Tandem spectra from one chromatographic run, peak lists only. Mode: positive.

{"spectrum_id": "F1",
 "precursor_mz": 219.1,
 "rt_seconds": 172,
 "ions": {"64.6": 53, "99.3": 60, "122.1": 79, "146.1": 161, "147.1": 663, "148.1": 97, "162.1": 1000, "163.1": 155, "217.1": 61, "219.1": 101}}

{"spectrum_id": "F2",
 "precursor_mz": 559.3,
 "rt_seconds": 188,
 "ions": {"291.1": 1000, "292.2": 163, "504.3": 46}}

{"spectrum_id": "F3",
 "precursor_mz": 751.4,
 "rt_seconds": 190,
 "ions": {"214.1": 365, "291.2": 259, "323.2": 578, "429.2": 424, "441.2": 310, "598.3": 560, "620.3": 208, "630.3": 458, "631.3": 266, "751.4": 1000}}

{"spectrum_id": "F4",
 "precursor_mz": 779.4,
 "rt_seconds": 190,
 "ions": {"214.1": 160, "291.1": 145, "323.2": 368, "457.2": 136, "469.2": 228, "527.2": 123, "598.3": 203, "658.3": 191, "777.4": 160, "779.4": 1000}}

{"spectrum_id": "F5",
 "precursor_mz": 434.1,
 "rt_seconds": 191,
 "ions": {"218.9": 94, "227.0": 118, "254.1": 90, "329.4": 117, "376.7": 97, "383.2": 214, "396.7": 87, "404.2": 96, "434.1": 1000, "434.2": 136}}

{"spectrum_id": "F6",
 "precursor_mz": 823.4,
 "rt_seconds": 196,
 "ions": {"122.1": 966, "123.1": 142, "339.2": 108, "558.2": 123, "702.3": 114, "740.5": 101, "805.3": 106, "807.4": 123, "821.4": 289, "823.4": 1000}}

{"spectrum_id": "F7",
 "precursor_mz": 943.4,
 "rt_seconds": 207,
 "ions": {"122.1": 270, "291.2": 208, "323.2": 272, "324.2": 167, "379.2": 122, "633.2": 194, "691.2": 172, "763.3": 224, "941.4": 139, "943.4": 1000}}

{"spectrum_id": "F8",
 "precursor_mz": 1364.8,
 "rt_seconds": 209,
 "ions": {"559.2": 72, "693.4": 1000, "694.4": 604, "695.4": 113, "696.4": 46, "827.3": 108, "828.3": 56, "1364.8": 61}}

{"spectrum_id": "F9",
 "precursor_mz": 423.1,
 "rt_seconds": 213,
 "ions": {"198.1": 66, "226.1": 87, "255.1": 75, "272.1": 83, "299.1": 107, "316.1": 67, "331.2": 58, "344.1": 1000, "345.1": 209, "423.1": 155}}

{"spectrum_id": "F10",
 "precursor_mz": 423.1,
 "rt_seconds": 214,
 "ions": {"239.1": 85, "240.1": 96, "255.1": 102, "272.1": 121, "299.1": 109, "300.1": 176, "316.1": 207, "344.1": 1000, "345.1": 304, "423.1": 140}}

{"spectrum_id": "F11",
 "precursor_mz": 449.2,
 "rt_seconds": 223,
 "ions": {"151.1": 153, "152.1": 384, "153.1": 151, "349.2": 104, "355.2": 129, "406.7": 109, "415.2": 244, "419.7": 109, "433.7": 135, "449.2": 1000}}

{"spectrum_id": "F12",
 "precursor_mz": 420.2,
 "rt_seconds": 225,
 "ions": {"151.1": 168, "153.1": 89, "153.1": 78, "168.1": 110, "179.1": 116, "278.1": 65, "287.1": 1000, "287.6": 271, "288.1": 68, "404.1": 71}}

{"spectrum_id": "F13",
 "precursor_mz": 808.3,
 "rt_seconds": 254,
 "ions": {"369.1": 238, "383.1": 122, "662.3": 146, "716.3": 196, "717.3": 111, "748.3": 150, "749.3": 149, "776.3": 156, "777.3": 272, "808.3": 1000}}

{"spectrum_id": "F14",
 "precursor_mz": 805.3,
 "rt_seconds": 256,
 "ions": {"369.1": 170, "662.3": 416, "663.3": 289, "716.3": 236, "722.3": 163, "748.3": 573, "749.3": 356, "750.3": 145, "776.3": 1000, "777.3": 503}}

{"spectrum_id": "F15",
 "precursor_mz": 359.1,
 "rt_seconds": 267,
 "ions": {"168.1": 70, "183.1": 89, "210.1": 72, "226.1": 123, "235.1": 65, "285.1": 90, "317.1": 251, "331.1": 465, "332.1": 124, "359.1": 1000}}

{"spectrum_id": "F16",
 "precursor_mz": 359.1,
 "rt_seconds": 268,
 "ions": {"168.1": 42, "210.1": 24, "212.1": 22, "226.1": 79, "242.1": 25, "285.1": 49, "317.1": 95, "331.1": 220, "332.1": 39, "359.1": 1000}}

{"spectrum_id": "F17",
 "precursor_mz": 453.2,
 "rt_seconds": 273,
 "ions": {"141.0": 59, "204.0": 51, "248.6": 47, "293.2": 55, "365.3": 47, "370.0": 53, "453.2": 1000, "453.3": 46}}

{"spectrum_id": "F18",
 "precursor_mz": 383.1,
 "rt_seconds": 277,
 "ions": {"122.1": 55, "214.9": 62, "256.1": 68, "313.9": 70, "315.1": 58, "334.9": 57, "381.3": 139, "383.1": 1000, "383.2": 60, "383.4": 64}}

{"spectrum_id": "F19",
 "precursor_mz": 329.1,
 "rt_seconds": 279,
 "ions": {"209.1": 81, "210.1": 95, "226.1": 86, "254.1": 175, "255.1": 150, "284.1": 63, "285.1": 66, "287.1": 96, "301.1": 203, "329.1": 1000}}

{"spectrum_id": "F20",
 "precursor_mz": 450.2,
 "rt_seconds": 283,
 "ions": {"152.1": 68, "153.1": 75, "276.0": 72, "311.9": 72, "337.9": 70, "384.1": 126, "415.2": 100, "422.5": 91, "440.2": 72, "450.2": 1000}}

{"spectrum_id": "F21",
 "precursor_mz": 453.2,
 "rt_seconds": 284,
 "ions": {"155.2": 113, "377.7": 105, "378.7": 121, "407.2": 151, "434.2": 124, "434.7": 236, "450.2": 1000, "450.7": 723, "451.2": 217, "453.2": 104}}

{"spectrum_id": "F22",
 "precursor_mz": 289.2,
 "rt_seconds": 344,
 "ions": {"75.2": 84, "140.1": 74, "171.0": 69, "215.4": 71, "233.1": 522, "234.1": 92, "245.2": 79, "245.9": 76, "274.0": 71, "289.2": 1000}}

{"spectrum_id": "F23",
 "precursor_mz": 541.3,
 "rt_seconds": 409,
 "ions": {"198.0": 74, "269.1": 202, "270.1": 70, "273.2": 181, "274.2": 84, "281.1": 65, "295.1": 193, "400.6": 67, "517.2": 67, "541.3": 1000}}

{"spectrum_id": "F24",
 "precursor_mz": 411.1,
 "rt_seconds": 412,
 "ions": {"183.1": 52, "255.0": 51, "296.5": 50, "301.1": 64, "339.9": 54, "381.8": 63, "396.2": 52, "409.3": 61, "411.1": 1000, "411.3": 50}}

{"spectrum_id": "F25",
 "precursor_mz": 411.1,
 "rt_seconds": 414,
 "ions": {"281.9": 25, "301.1": 39, "325.8": 25, "363.1": 22, "371.2": 27, "372.9": 22, "375.1": 21, "397.5": 21, "409.4": 25, "411.1": 1000}}

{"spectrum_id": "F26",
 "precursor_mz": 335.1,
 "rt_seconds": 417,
 "ions": {"208.1": 71, "256.1": 141, "285.1": 108, "294.1": 79, "301.1": 92, "307.1": 104, "308.1": 68, "317.1": 67, "321.1": 113, "335.1": 1000}}

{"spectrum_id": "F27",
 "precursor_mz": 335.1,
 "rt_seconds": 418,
 "ions": {"171.1": 133, "183.1": 107, "226.1": 289, "269.6": 90, "307.1": 180, "316.1": 87, "317.1": 133, "321.1": 92, "322.1": 92, "335.1": 1000}}

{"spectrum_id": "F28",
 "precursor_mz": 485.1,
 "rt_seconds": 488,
 "ions": {"220.9": 26, "267.9": 19, "282.0": 22, "313.7": 20, "392.1": 19, "467.3": 19, "482.0": 21, "482.3": 29, "482.8": 34, "485.1": 1000}}

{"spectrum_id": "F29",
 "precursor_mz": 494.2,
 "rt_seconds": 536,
 "ions": {"318.1": 59, "347.1": 62, "360.1": 66, "381.8": 71, "438.1": 117, "461.0": 64, "469.1": 66, "494.2": 1000, "494.5": 51, "494.6": 127}}

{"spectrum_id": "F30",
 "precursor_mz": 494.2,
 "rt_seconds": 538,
 "ions": {"125.0": 16, "127.0": 15, "242.3": 19, "348.1": 34, "429.9": 19, "439.1": 21, "440.1": 20, "491.1": 16, "494.1": 23, "494.2": 1000}}

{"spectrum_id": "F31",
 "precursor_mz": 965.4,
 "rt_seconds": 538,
 "ions": {"494.2": 1000, "495.2": 298, "496.2": 319, "497.2": 81}}

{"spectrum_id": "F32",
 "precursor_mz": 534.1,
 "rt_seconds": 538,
 "ions": {"125.0": 123, "284.0": 120, "353.1": 144, "382.2": 174, "478.1": 380, "480.1": 324, "494.2": 1000, "495.2": 298, "496.2": 276, "534.1": 202}}

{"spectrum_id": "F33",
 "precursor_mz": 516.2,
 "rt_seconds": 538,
 "ions": {"55.8": 65, "131.0": 58, "132.0": 125, "164.0": 96, "262.0": 78, "297.0": 56, "335.1": 64, "386.0": 79, "460.1": 127, "516.2": 1000}}

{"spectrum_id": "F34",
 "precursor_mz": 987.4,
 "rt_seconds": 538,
 "ions": {"459.1": 64, "460.1": 91, "512.2": 91, "513.2": 62, "516.2": 1000, "517.2": 316, "518.2": 427, "519.2": 107, "520.2": 63, "987.4": 83}}

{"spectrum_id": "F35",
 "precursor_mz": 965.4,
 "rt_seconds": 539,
 "ions": {"494.2": 1000, "495.2": 260, "496.2": 347, "497.2": 77}}

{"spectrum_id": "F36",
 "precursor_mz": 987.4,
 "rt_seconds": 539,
 "ions": {"460.1": 93, "461.1": 43, "510.2": 50, "512.2": 41, "516.2": 1000, "517.2": 288, "518.2": 281, "519.2": 111, "987.4": 56}}

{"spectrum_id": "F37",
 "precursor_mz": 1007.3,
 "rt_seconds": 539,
 "ions": {"355.0": 250, "478.1": 655, "479.1": 354, "480.1": 859, "516.2": 213, "534.1": 1000, "535.1": 365, "536.1": 671, "537.1": 262, "538.1": 195}}

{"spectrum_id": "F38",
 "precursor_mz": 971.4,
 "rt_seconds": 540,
 "ions": {"439.1": 45, "440.1": 44, "494.2": 708, "495.2": 360, "496.2": 1000, "497.2": 469, "498.2": 134}}

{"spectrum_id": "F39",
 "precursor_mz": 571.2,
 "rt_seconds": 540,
 "ions": {"288.0": 118, "298.1": 176, "353.0": 126, "390.0": 115, "477.0": 115, "478.1": 253, "494.1": 110, "494.2": 94, "534.1": 1000, "569.3": 106}}

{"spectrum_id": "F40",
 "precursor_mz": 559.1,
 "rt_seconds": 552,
 "ions": {"227.0": 19, "301.1": 17, "354.9": 17, "356.9": 19, "358.5": 17, "468.9": 18, "506.2": 17, "559.1": 1000, "559.4": 73, "559.5": 22}}

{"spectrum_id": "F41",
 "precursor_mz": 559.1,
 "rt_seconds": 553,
 "ions": {"122.1": 47, "314.3": 36, "431.8": 33, "525.8": 32, "526.3": 35, "557.2": 32, "557.3": 39, "559.1": 1000, "559.4": 150, "559.4": 56}}

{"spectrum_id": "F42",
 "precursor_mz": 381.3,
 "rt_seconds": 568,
 "ions": {"147.9": 61, "227.0": 56, "265.9": 42, "329.5": 79, "341.1": 49, "350.6": 44, "355.9": 49, "379.2": 69, "381.3": 1000}}

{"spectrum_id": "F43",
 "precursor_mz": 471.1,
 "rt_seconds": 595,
 "ions": {"116.1": 99, "172.1": 344, "173.1": 89, "205.1": 101, "238.0": 77, "395.2": 106, "468.4": 89, "469.4": 82, "471.1": 1000, "471.3": 84}}

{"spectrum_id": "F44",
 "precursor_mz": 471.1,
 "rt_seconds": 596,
 "ions": {"116.1": 90, "128.1": 25, "172.1": 191, "173.1": 62, "286.0": 39, "395.2": 33, "465.6": 26, "468.3": 40, "469.3": 41, "471.1": 1000}}

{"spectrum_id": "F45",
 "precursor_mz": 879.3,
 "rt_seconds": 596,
 "ions": {"159.0": 106, "172.1": 224, "227.0": 103, "471.1": 1000, "472.1": 260, "473.1": 561, "474.1": 146, "475.1": 194, "476.1": 109, "574.9": 66}}

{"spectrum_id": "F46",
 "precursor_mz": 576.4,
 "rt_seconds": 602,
 "ions": {"128.1": 103, "306.9": 103, "442.9": 170, "552.0": 100, "565.4": 109, "566.9": 94, "573.4": 166, "574.4": 144, "576.0": 129, "576.4": 1000}}

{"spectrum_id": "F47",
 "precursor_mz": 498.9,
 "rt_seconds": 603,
 "ions": {"159.0": 133, "161.0": 69, "227.0": 1000, "295.9": 71, "362.9": 184, "398.2": 72, "430.9": 114, "496.3": 78, "497.2": 72, "499.3": 114}}

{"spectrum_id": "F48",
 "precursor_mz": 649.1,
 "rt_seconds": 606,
 "ions": {"106.9": 109, "159.0": 151, "238.9": 97, "293.1": 103, "378.9": 103, "447.9": 99, "584.0": 92, "613.9": 124, "647.4": 137, "649.1": 1000}}

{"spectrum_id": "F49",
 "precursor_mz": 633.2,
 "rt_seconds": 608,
 "ions": {"159.0": 35, "227.0": 61, "329.2": 34, "362.9": 119, "430.9": 111, "498.9": 33, "554.4": 28, "631.4": 28, "633.2": 1000, "633.4": 30}}

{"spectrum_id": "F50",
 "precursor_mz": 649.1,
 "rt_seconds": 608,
 "ions": {"108.0": 55, "159.0": 56, "227.0": 62, "243.9": 58, "379.9": 64, "443.9": 65, "573.1": 58, "614.2": 61, "647.4": 91, "649.1": 1000}}

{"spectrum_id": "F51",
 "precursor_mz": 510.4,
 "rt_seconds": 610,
 "ions": {"159.0": 79, "173.0": 70, "276.2": 74, "328.3": 67, "336.3": 74, "378.9": 71, "397.2": 70, "476.3": 70, "507.0": 64, "510.3": 1000}}

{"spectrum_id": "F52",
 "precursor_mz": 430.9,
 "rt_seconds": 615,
 "ions": {"159.0": 161, "184.9": 53, "221.7": 86, "227.0": 1000, "228.0": 57, "231.0": 51, "277.1": 51, "294.9": 56, "428.3": 57, "429.3": 104}}

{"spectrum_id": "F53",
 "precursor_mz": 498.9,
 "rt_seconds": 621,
 "ions": {"79.7": 87, "159.0": 218, "227.0": 1000, "294.9": 180, "362.9": 166, "398.3": 78, "430.9": 85, "456.8": 105, "496.3": 117, "497.3": 85}}

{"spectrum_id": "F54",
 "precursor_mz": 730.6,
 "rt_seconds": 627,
 "ions": {"130.9": 67, "159.0": 108, "215.0": 62, "218.9": 61, "226.9": 128, "318.1": 86, "393.3": 1000, "394.3": 177, "395.3": 90, "729.1": 69}}

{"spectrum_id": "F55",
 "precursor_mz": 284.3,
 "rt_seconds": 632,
 "ions": {"89.7": 98, "140.1": 77, "177.6": 109, "198.2": 77, "216.9": 75, "218.9": 120, "237.2": 109, "245.9": 94, "282.2": 77, "284.3": 1000}}

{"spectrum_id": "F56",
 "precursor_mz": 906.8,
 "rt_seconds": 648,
 "ions": {"227.0": 1000, "362.9": 504, "430.9": 219, "498.9": 163, "566.9": 154, "634.9": 154, "635.9": 134, "702.9": 165, "770.9": 193, "771.9": 118}}

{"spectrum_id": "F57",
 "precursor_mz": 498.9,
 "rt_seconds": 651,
 "ions": {"159.0": 235, "227.0": 1000, "228.0": 184, "229.0": 78, "240.9": 78, "294.9": 109, "362.9": 179, "430.9": 99, "495.6": 80, "496.6": 90}}

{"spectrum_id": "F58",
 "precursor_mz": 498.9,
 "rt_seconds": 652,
 "ions": {"159.0": 145, "227.0": 1000, "228.0": 50, "229.0": 73, "294.9": 90, "362.9": 252, "363.9": 63, "496.8": 56, "497.3": 57, "497.4": 44}}

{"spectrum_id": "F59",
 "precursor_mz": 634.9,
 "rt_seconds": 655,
 "ions": {"159.0": 585, "227.0": 1000, "294.9": 278, "362.9": 986, "430.9": 884, "431.9": 107, "498.9": 256, "566.9": 192, "633.1": 95, "634.9": 94}}

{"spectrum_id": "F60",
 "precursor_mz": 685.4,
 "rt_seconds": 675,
 "ions": {"159.0": 42, "217.9": 50, "227.0": 128, "279.0": 42, "362.9": 77, "430.9": 71, "556.9": 59, "596.1": 47, "675.2": 50, "685.4": 1000}}

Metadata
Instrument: maXis
Preparation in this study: Compounds in DMSO at 10 mM, pooled from plate wells, analysed by LC-MS/MS on a maXis qTOF.
Run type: standard
Source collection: NIH clinical collection plate
Material: pooled drug library compounds in DMSO
Extract: DMSO
Dataset: FDA(Selleckchemicals) NIHcollectionIandII
